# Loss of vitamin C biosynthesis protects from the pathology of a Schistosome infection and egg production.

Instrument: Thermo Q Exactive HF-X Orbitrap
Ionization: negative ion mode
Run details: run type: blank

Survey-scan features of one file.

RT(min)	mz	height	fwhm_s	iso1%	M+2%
2.32	116.930	1.4e6	6	-	-
2.32	156.001	6.8e5	50	-	-
2.32	135.075	4.9e5	8	-	-
2.32	255.311	4.3e5	8	-	-
2.32	380.256	2.2e5	27	-	-
2.32	103.040	1.8e5	49	-	-
2.32	255.258	1.6e5	15	-	-
2.34	79.957	5.0e5	9	-	-
2.34	116.959	3.3e5	9	-	-
2.34	283.355	2.0e5	7	-	-
2.34	183.013	1.9e5	16	-	-
2.34	223.020	1.8e5	41	-	-
2.34	211.059	1.6e5	10	-	-
2.34	250.145	1.4e5	15	-	-
2.34	109.004	1.3e5	10	-	-
2.34	272.231	1.3e5	9	-	-
2.34	375.031	1.3e5	21	-	-
2.34	240.205	1.2e5	13	-	-
2.36	114.913	1.4e6	14	-	-
2.36	413.267	9.6e5	39	-	-
2.36	182.905	9.0e5	35	-	-
2.36	255.157	8.2e5	14	-	-
2.36	135.016	7.9e5	14	-	-
2.36	209.916	7.9e5	30	-	-
2.36	116.911	6.0e5	14	-	-
2.36	135.041	4.2e5	6	-	-
2.36	282.252	4.1e5	51	-	-
2.36	441.299	3.8e5	16	-	-
2.36	417.211	2.8e5	16	-	-
2.36	289.070	2.1e5	10	-	-
2.36	409.257	2.0e5	42	-	-
2.36	372.197	2.0e5	10	-	-
2.36	156.111	1.9e5	21	-	-
2.36	346.164	1.8e5	31	-	-
2.36	144.111	1.6e5	19	-	-
2.36	149.908	1.3e5	13	-	-
2.38	379.252	1.0e6	48	-	-
2.38	255.226	6.5e5	24	-	-
2.38	353.210	5.7e5	47	-	-
2.38	85.004	5.4e5	47	-	-
2.38	466.321	4.3e5	16	-	-
2.38	236.096	4.0e5	40	-	-
2.38	459.327	3.9e5	27	-	-
2.38	184.904	3.5e5	27	-	-
2.38	283.257	3.5e5	18	-	-
2.38	429.241	3.0e5	27	-	-
2.38	561.486	3.0e5	22	-	-
2.38	316.254	2.0e5	44	-	-
2.38	114.941	1.9e5	15	-	-
2.38	138.020	1.8e5	36	-	-
2.38	119.037	1.4e5	11	-	-
2.38	225.796	1.3e5	16	-	-
2.38	89.026	1.3e5	8	-	-
2.38	86.025	1.3e5	7	-	-
2.38	218.986	1.3e5	16	-	-
2.38	77.834	1.1e5	11	-	-
2.38	328.184	1.1e5	6	-	-
2.38	211.096	9.8e4	6	-	-
2.40	225.441	3.5e5	35	-	-
2.40	457.273	1.4e5	19	-	-
2.40	325.191	1.3e5	14	-	-
2.42	310.174	2.2e5	23	-	-
2.42	121.033	1.6e5	19	-	-
2.42	353.217	1.6e5	39	-	-
2.42	135.054	1.5e5	25	-	-
2.43	116.930	1.4e6	7	-	-
2.43	248.973	1.0e6	49	-	-
2.43	141.924	5.4e5	49	-	-
2.43	116.958	5.2e5	9	-	-
2.43	90.010	2.0e5	19	-	-
2.43	243.197	1.5e5	9	-	-
2.43	87.060	1.4e5	24	-	-
2.43	131.037	1.3e5	13	-	-
2.43	171.054	1.1e5	6	-	-
2.45	293.176	6.5e5	32	-	-
2.45	345.282	3.7e5	13	-	-
2.45	283.274	2.9e5	7	-	-
2.45	183.913	2.2e5	44	-	-
2.45	323.169	1.9e5	22	-	-
2.45	115.921	1.8e5	25	-	-
2.45	417.322	1.3e5	10	-	-
2.45	297.047	1.3e5	9	-	-
2.45	101.080	1.1e5	6	-	-
2.47	83.050	1.7e6	32	-	-
2.47	326.188	1.5e6	52	-	-
2.47	317.251	8.7e5	51	-	-
2.47	88.004	4.2e5	47	-	-
2.47	135.050	2.0e5	11	-	-
2.47	255.246	1.7e5	15	-	-
2.49	253.145	1.3e6	23	-	-
2.49	209.155	1.1e6	24	17	-
2.49	298.157	3.9e5	51	-	-
2.49	179.989	3.8e5	27	-	-
2.49	533.455	3.2e5	39	-	-
2.49	135.056	2.3e5	3	-	-
2.49	405.262	1.6e5	13	-	-
2.49	195.139	1.6e5	17	-	-
2.49	99.926	1.4e5	7	-	-
2.49	180.067	1.2e5	9	-	-
2.49	170.971	1.0e5	8	-	-
2.51	255.158	5.9e5	16	-	-
2.51	242.967	3.0e5	39	-	-
2.51	117.929	2.8e5	59	-	-
2.51	209.043	2.1e5	28	-	-
2.51	252.074	2.0e5	27	-	-
2.53	128.043	4.7e5	27	-	-
2.53	285.075	1.7e5	22	-	-
2.53	197.118	1.3e5	7	-	-
2.55	116.928	1.2e6	6	-	-
2.55	175.061	1.5e5	19	-	-
2.55	157.994	1.5e5	10	-	-
2.57	116.911	8.0e5	9	-	-
2.57	88.933	2.3e5	19	-	-
2.59	127.897	1.7e6	48	-	-
2.59	105.955	1.0e6	39	-	-
2.61	132.929	1.3e6	36	-	-
2.61	116.930	1.3e6	6	-	-
2.61	112.986	1.2e6	17	-	-
2.61	236.879	1.0e6	10	-	-
2.61	116.958	8.5e5	5	-	-
2.61	115.933	7.2e5	32	-	-
2.61	262.882	7.0e5	9	-	-
2.61	264.881	7.0e5	10	-	-
2.61	151.902	4.9e5	42	-	-
2.61	188.986	4.2e5	11	-	-
2.61	117.931	3.6e5	14	-	-
2.61	239.970	2.1e5	25	-	-
2.61	266.879	1.6e5	8	-	-
2.62	207.865	1.2e6	9	-	-
2.62	238.878	8.9e5	9	-	-
2.62	294.800	8.6e5	7	-	-
2.62	292.802	6.4e5	6	-	-
2.62	305.764	5.1e5	7	-	-
2.62	153.900	4.9e5	33	-	-
2.62	296.798	4.0e5	6	-	-
2.62	180.957	3.5e5	9	-	-
2.62	240.876	2.8e5	9	-	-
2.62	191.943	1.3e5	17	-	-
2.64	114.958	1.5e6	7	-	-
2.64	214.833	1.4e6	9	37	-
2.64	106.981	1.1e6	10	-	-
2.64	114.939	1.1e6	8	-	-
2.64	370.169	1.0e6	26	-	-
2.64	182.915	8.6e5	35	-	-
2.64	151.903	8.1e5	39	-	-
2.64	116.957	7.3e5	7	-	-
2.64	372.167	5.0e5	8	-	-
2.64	211.915	4.7e5	30	-	-
2.64	216.830	4.6e5	10	-	-
2.64	189.944	3.9e5	7	-	-
2.64	184.913	3.2e5	30	-	-
2.64	140.939	2.9e5	8	-	-
2.64	301.768	2.8e5	5	-	-
2.64	307.065	2.7e5	7	-	-
2.64	236.106	1.9e5	30	-	-
2.64	90.931	1.6e5	10	-	-
2.66	213.964	1.7e6	8	-	-
2.66	196.011	1.6e6	7	-	-
2.66	238.109	1.6e6	9	-	-
2.66	249.981	1.3e6	13	-	-
2.66	135.941	9.8e5	7	-	-
2.66	251.979	7.5e5	10	-	-
2.66	196.025	7.2e5	12	-	-
2.66	273.127	5.3e5	7	-	-
2.66	398.200	4.2e5	26	-	-
2.66	221.801	3.4e5	7	-	-
2.66	241.145	3.2e5	17	-	-
2.66	341.196	2.9e5	7	-	-
2.66	332.174	2.3e5	7	-	-
2.68	343.140	1.7e6	6	-	-
2.68	508.340	1.4e6	6	-	-
2.68	221.082	1.3e6	6	-	-
2.68	79.957	1.2e6	5	-	-
2.68	309.171	1.2e6	33	-	-
2.68	159.103	1.1e6	6	-	-
2.68	580.362	1.1e6	6	-	-
2.68	265.148	1.0e6	34	-	-
2.68	227.129	9.7e5	7	-	-
2.68	201.113	9.0e5	7	-	-
2.68	177.092	8.6e5	5	-	-
2.68	199.134	8.1e5	6	-	-
2.68	105.960	8.1e5	5	-	-
2.68	255.308	7.9e5	10	-	-
2.68	183.103	7.8e5	6	-	-
2.68	279.233	7.7e5	8	-	-
2.68	225.439	7.2e5	8	-	-
2.68	229.108	6.4e5	5	-	-
2.68	163.061	5.9e5	9	-	-
2.68	217.014	5.8e5	12	-	-
2.68	319.096	5.2e5	5	-	-
2.68	255.158	5.1e5	8	-	-
2.68	201.150	5.0e5	5	-	-
2.68	127.042	4.9e5	17	-	-
2.68	308.187	4.8e5	7	-	-
2.68	229.145	4.5e5	5	-	-
2.68	313.165	4.1e5	33	-	-
2.68	181.087	4.0e5	7	-	-
2.68	117.035	4.0e5	6	-	-
2.68	189.113	3.6e5	6	-	-
2.68	213.077	3.4e5	9	-	-
2.68	227.023	3.3e5	9	-	-
2.68	217.108	3.3e5	8	-	-
2.68	239.129	3.0e5	6	-	-
2.70	215.093	1.6e6	6	-	-
2.70	187.134	1.4e6	5	-	-
2.70	133.992	1.4e6	6	-	-
2.70	154.087	1.3e6	5	-	-
2.70	169.087	1.3e6	5	-	-
2.70	173.082	1.2e6	7	-	-
2.70	281.059	1.2e6	6	-	-
2.70	141.092	1.1e6	6	-	-
2.70	554.346	1.0e6	6	-	-
2.70	96.960	9.8e5	7	-	-
2.70	167.071	9.8e5	7	-	-
2.70	213.054	9.8e5	5	-	-
2.70	239.051	9.1e5	3	-	-
2.70	208.098	8.1e5	6	-	-
2.70	151.040	7.8e5	10	-	-
2.70	155.071	7.1e5	7	-	-
2.70	153.092	7.0e5	6	-	-
2.70	204.124	6.7e5	6	-	-
2.70	197.082	6.7e5	6	-	-
2.70	95.025	6.2e5	7	-	-
2.70	506.325	5.6e5	6	-	-
2.70	227.093	5.6e5	5	-	-
2.70	213.113	5.6e5	6	-	-
2.70	175.098	5.3e5	3	-	-
2.70	225.113	5.2e5	5	-	-
2.70	179.071	4.8e5	13	-	-
2.70	111.081	4.7e5	3	-	-
2.70	257.140	4.4e5	5	-	-
2.70	183.066	4.4e5	7	-	-
2.70	197.049	4.3e5	9	-	-
2.70	125.061	4.0e5	6	-	-
2.70	437.268	3.8e5	7	-	-
2.70	141.056	3.7e5	8	-	-
2.70	366.081	3.5e5	6	-	-
2.70	241.108	3.4e5	10	-	-
2.70	111.045	3.2e5	26	-	-
2.70	183.033	3.1e5	9	-	-
2.70	225.150	3.0e5	6	-	-
2.70	215.129	2.6e5	8	-	-
2.70	211.097	2.5e5	8	-	-
2.70	77.890	2.2e5	9	-	-
2.70	101.042	2.1e5	15	-	-
2.70	152.072	2.0e5	9	-	-
2.72	172.012	1.7e6	5	-	-
2.72	262.096	1.6e6	3	-	-
2.72	179.035	1.3e6	7	-	-
2.72	159.066	1.2e6	7	-	-
2.72	307.112	1.0e6	11	-	-
2.72	140.951	9.3e5	5	-	-
2.72	161.061	9.2e5	3	-	-
2.72	480.309	9.0e5	6	-	-
2.72	191.056	8.9e5	6	-	-
2.72	658.409	8.8e5	6	-	-
2.72	630.378	8.5e5	3	-	-
2.72	237.125	8.1e5	6	-	-
2.72	315.082	8.0e5	5	-	-
2.72	187.061	8.0e5	9	-	-
2.72	93.035	7.8e5	6	-	-
2.72	240.161	7.7e5	5	-	-
2.72	157.051	7.1e5	40	-	-
2.72	201.077	7.1e5	8	-	-
2.72	203.129	6.8e5	8	-	-
2.72	110.025	6.6e5	7	-	-
2.72	419.171	6.5e5	8	-	-
2.72	194.082	6.5e5	6	-	-
2.72	226.120	5.8e5	5	-	-
2.72	164.035	5.7e5	5	-	-
2.72	203.093	5.3e5	7	-	-
2.72	134.036	5.2e5	5	-	-
2.72	142.948	5.1e5	6	-	-
2.72	147.066	5.1e5	48	-	-
2.72	269.104	4.9e5	5	-	-
2.72	519.149	4.9e5	3	-	-
2.72	228.161	4.8e5	6	-	-
2.72	223.978	4.7e5	18	-	-
2.72	156.005	4.5e5	12	-	-
2.72	225.077	4.5e5	10	-	-
2.72	217.072	4.5e5	10	-	-
2.72	225.441	4.2e5	12	-	-
2.72	111.009	4.1e5	49	-	-
2.72	189.041	4.1e5	6	-	-
2.72	169.050	4.0e5	10	-	-
2.72	175.061	3.8e5	6	-	-
2.72	163.040	3.5e5	8	-	-
2.72	300.492	3.4e5	7	-	-
2.72	114.020	3.3e5	19	-	-
2.72	584.357	2.8e5	7	-	-
2.72	165.056	2.3e5	9	-	-
2.72	77.879	1.7e5	20	-	-
2.74	206.082	9.0e5	6	-	-
2.74	91.055	7.4e5	8	-	-
2.74	173.046	7.0e5	8	-	-
2.74	145.051	6.8e5	47	-	-
2.74	197.063	4.3e5	8	-	-
2.74	97.066	3.5e5	17	-	-
2.74	247.072	2.8e5	5	-	-
2.74	234.064	2.5e5	8	-	-
2.74	146.025	2.5e5	21	-	-
2.74	184.002	2.4e5	6	-	-
2.74	211.028	2.4e5	13	-	-
2.74	236.093	2.2e5	7	-	-
2.76	253.015	1.1e6	14	-	-
2.76	362.101	9.9e5	5	-	-
2.76	130.059	6.2e5	24	-	-
2.76	198.054	5.8e5	29	-	-
2.76	364.099	4.0e5	6	-	-
2.76	192.067	3.9e5	9	-	-
2.76	497.167	3.6e5	8	-	-
2.76	204.030	2.7e5	19	-	-
2.76	347.137	2.7e5	27	-	-
2.76	154.051	2.4e5	43	-	-
2.76	244.965	2.3e5	3	-	-
2.76	87.030	1.7e5	5	-	-
2.78	175.038	8.0e5	31	-	-
2.78	120.035	7.0e5	88	-	-
2.78	170.997	3.5e5	47	-	-
2.78	135.032	2.9e5	7	-	-
2.78	122.023	2.9e5	72	-	-
2.78	241.083	2.6e5	6	-	-
2.78	236.096	2.4e5	10	-	-
2.78	164.072	2.4e5	7	-	-
2.78	333.072	1.9e5	24	-	-
2.78	133.051	1.6e5	33	-	-
2.78	155.037	1.6e5	11	-	-
2.78	184.938	1.4e5	11	-	-
2.79	135.015	1.0e6	3	-	-
2.79	112.040	1.2e5	8	-	-
2.79	182.905	1.1e5	19	-	-
2.81	179.092	5.4e5	18	-	-
2.81	71.014	2.2e5	9	-	-
2.81	144.975	1.6e5	6	-	-
2.83	139.938	5.3e5	40	-	-
2.83	168.050	2.8e5	48	-	-
2.83	162.866	1.7e5	29	-	-
2.83	375.083	1.5e5	19	-	-
2.83	286.917	1.4e5	22	-	-
2.83	199.073	1.2e5	10	-	-
2.83	98.967	1.1e5	19	-	-
2.85	135.035	5.5e5	5	-	-
2.85	196.065	4.4e5	26	-	-
2.85	119.071	4.3e5	15	-	-
2.85	249.136	4.1e5	18	-	-
2.85	324.089	2.6e5	16	-	-
2.85	188.939	2.2e5	31	-	-
2.85	194.940	2.2e5	5	-	-
2.85	120.996	2.0e5	18	-	-
2.85	87.030	1.8e5	34	-	-
2.85	152.002	1.5e5	18	-	-
2.85	196.900	1.3e5	17	-	-
2.85	224.013	1.3e5	10	-	-
2.85	152.939	1.2e5	23	-	-
2.85	135.974	1.1e5	14	-	-
2.87	233.022	6.1e5	81	-	-
2.87	135.053	3.5e5	8	-	-
2.87	99.020	2.7e5	11	-	-
2.87	203.104	1.5e5	21	-	-
2.87	145.068	1.3e5	8	-	-
2.87	161.082	1.3e5	7	-	-
2.87	158.090	1.3e5	10	-	-
2.87	229.135	1.2e5	14	-	-
2.87	119.947	1.2e5	8	-	-
2.89	299.027	4.1e5	41	-	-
2.89	213.150	1.1e5	9	-	-
2.91	220.887	2.6e5	16	-	-
2.91	178.963	1.5e5	23	-	-
2.91	193.004	1.4e5	21	-	-
2.91	151.039	1.4e5	37	-	-
2.91	275.090	1.3e5	8	-	-
2.91	249.005	1.0e5	13	-	-
2.91	77.833	9.1e4	30	-	-
2.93	116.072	2.0e5	15	-	-
2.93	244.906	1.9e5	26	-	-
2.93	173.963	1.5e5	40	-	-
2.93	126.019	1.1e5	15	-	-
2.93	158.082	1.1e5	7	-	-
2.93	180.926	1.0e5	10	-	-
2.93	108.054	1.0e5	10	-	-
2.95	212.075	2.9e5	117	-	-
2.95	299.051	2.0e5	30	-	-
2.95	255.159	1.9e5	27	-	-
2.95	86.025	1.6e5	32	-	-
2.95	140.986	1.3e5	23	-	-
2.95	179.071	1.2e5	9	-	-
2.97	152.986	7.4e5	15	-	-
2.97	132.868	7.3e5	5	-	-
2.97	134.865	2.9e5	13	-	-
2.97	255.157	2.5e5	35	-	-
2.97	246.057	2.5e5	48	-	-
2.97	292.892	2.1e5	23	-	-
2.97	271.228	1.9e5	15	-	-
2.97	157.006	1.7e5	38	-	-
2.97	158.989	1.6e5	10	-	-
2.97	310.057	1.3e5	11	-	-
2.97	169.834	1.2e5	9	-	-
2.97	256.242	1.1e5	8	-	-
2.97	141.938	1.1e5	41	-	-
2.99	96.977	8.2e5	41	-	-
